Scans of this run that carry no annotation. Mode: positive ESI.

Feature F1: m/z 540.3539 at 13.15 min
129.9890 ... 8
134.9978 ... 8
144.0835 ... 7
158.9652 ... 8
200.9552 ... 8
226.9555 ... 7
265.9664 ... 17
274.1754 ... 6
281.2901 ... 6
409.2450 ... 7
411.2927 ... 6
471.3761 ... 7
483.3388 ... 6
484.3808 ... 6
508.9299 ... 7
512.2130 ... 9
538.4388 ... 13
540.3543 ... 100

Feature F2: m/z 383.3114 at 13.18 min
119.0821 ... 11
184.8846 ... 11
224.7823 ... 14
287.1214 ... 12
296.0939 ... 10
345.7235 ... 9
383.3134 ... 100

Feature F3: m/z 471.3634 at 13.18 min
129.9919 ... 5
139.9446 ... 5
172.1147 ... 8
196.9477 ... 5
223.0995 ... 6
225.9955 ... 5
232.2589 ... 5
265.9655 ... 5
267.0800 ... 5
286.0398 ... 5
296.9507 ... 5
303.2361 ... 5
414.0295 ... 5
449.3291 ... 5
465.8607 ... 5
468.3039 ... 5
469.3839 ... 16
471.3643 ... 100

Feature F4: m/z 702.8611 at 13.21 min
158.9637 ... 47
159.9705 ... 8
171.1262 ... 11
226.9507 ... 100
227.9559 ... 13
228.9580 ... 8
241.7846 ... 9
294.9370 ... 11
297.1767 ... 9
339.2860 ... 15
340.2835 ... 9
342.3082 ... 8
362.9261 ... 11
364.9265 ... 11
430.9186 ... 8
511.4146 ... 8
666.3638 ... 8
699.5778 ... 8

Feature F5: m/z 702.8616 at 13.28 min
102.0546 ... 6
158.9628 ... 26
160.9711 ... 6
181.9757 ... 8
216.9233 ... 6
226.7498 ... 6
226.9527 ... 100
277.8616 ... 7
294.9456 ... 7
356.8729 ... 6
362.9138 ... 6
388.8921 ... 6
430.9182 ... 6
502.7824 ... 7
663.3513 ... 6
668.4771 ... 6
699.9826 ... 12
700.9723 ... 9

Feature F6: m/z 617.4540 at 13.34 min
215.1385 ... 5
226.9519 ... 17
255.9306 ... 6
265.9549 ... 5
303.9183 ... 6
327.2106 ... 6
401.9438 ... 5
547.4686 ... 5
569.2380 ... 6
584.3955 ... 6
584.8815 ... 6
585.8447 ... 7
598.3882 ... 6
614.3162 ... 5
615.1450 ... 23
615.4464 ... 5
615.5834 ... 5
617.4591 ... 100

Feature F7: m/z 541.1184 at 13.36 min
185.1143 ... 7
200.9484 ... 14
222.9118 ... 7
225.0506 ... 6
226.9455 ... 15
261.1377 ... 6
329.9494 ... 6
344.3327 ... 6
373.1852 ... 6
385.2347 ... 6
400.1427 ... 6
430.3370 ... 7
466.8484 ... 7
471.3391 ... 7
473.1827 ... 8
538.3244 ... 7
539.2841 ... 8
541.1190 ... 100

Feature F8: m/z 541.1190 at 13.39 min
107.0772 ... 5
148.0618 ... 6
186.9794 ... 7
199.1321 ... 5
200.9480 ... 8
250.9848 ... 6
268.0204 ... 5
299.6729 ... 5
309.1038 ... 5
363.7222 ... 5
376.7117 ... 6
379.3470 ... 7
394.8612 ... 6
400.3062 ... 6
407.3053 ... 5
417.3889 ... 7
455.4030 ... 6
541.1194 ... 100

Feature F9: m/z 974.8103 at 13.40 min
158.9652 ... 27
226.9515 ... 100
265.9565 ... 10
294.9374 ... 21
298.9174 ... 7
301.2046 ... 8
309.0653 ... 8
362.9251 ... 52
430.9133 ... 39
432.9165 ... 11
465.2051 ... 7
498.8969 ... 25
538.8881 ... 7
559.5149 ... 7
566.8898 ... 22
634.8588 ... 10
702.8561 ... 8
906.8504 ... 10

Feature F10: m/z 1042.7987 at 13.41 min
158.9640 ... 18
226.7738 ... 8
226.9504 ... 100
228.9490 ... 7
294.9329 ... 14
311.0805 ... 9
362.8676 ... 9
362.9272 ... 41
364.9303 ... 9
401.9804 ... 8
405.9166 ... 7
430.9133 ... 33
436.2658 ... 8
448.4808 ... 10
498.9043 ... 9
566.8936 ... 15
631.1743 ... 8
967.2610 ... 7

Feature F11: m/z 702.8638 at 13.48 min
102.0443 ... 7
139.8217 ... 9
153.0137 ... 9
156.8760 ... 8
156.9882 ... 7
158.9631 ... 59
169.0485 ... 9
222.0090 ... 9
226.9526 ... 100
227.9437 ... 16
248.1169 ... 8
294.9372 ... 13
305.2486 ... 8
332.0563 ... 8
362.9242 ... 20
430.9228 ... 8
657.7487 ... 8
678.4184 ... 10

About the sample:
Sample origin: Psychotria deflexa
Mass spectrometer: impact
Preparation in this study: Plant extracts analysed at 10x, 20x or 100x dilution by LC-MS/MS on a Bruker impact QTOF.
Study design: Leaf extracts of several Rubiaceae species (Psychotria, Palicourea, Coussarea) were profiled by LC-MS for metabolite comparison across species. Samples were run at different dilutions with several biological replicates per species.
Dose: 100x dilution
Material: plant extract
Data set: Psychotria Plant Extracts
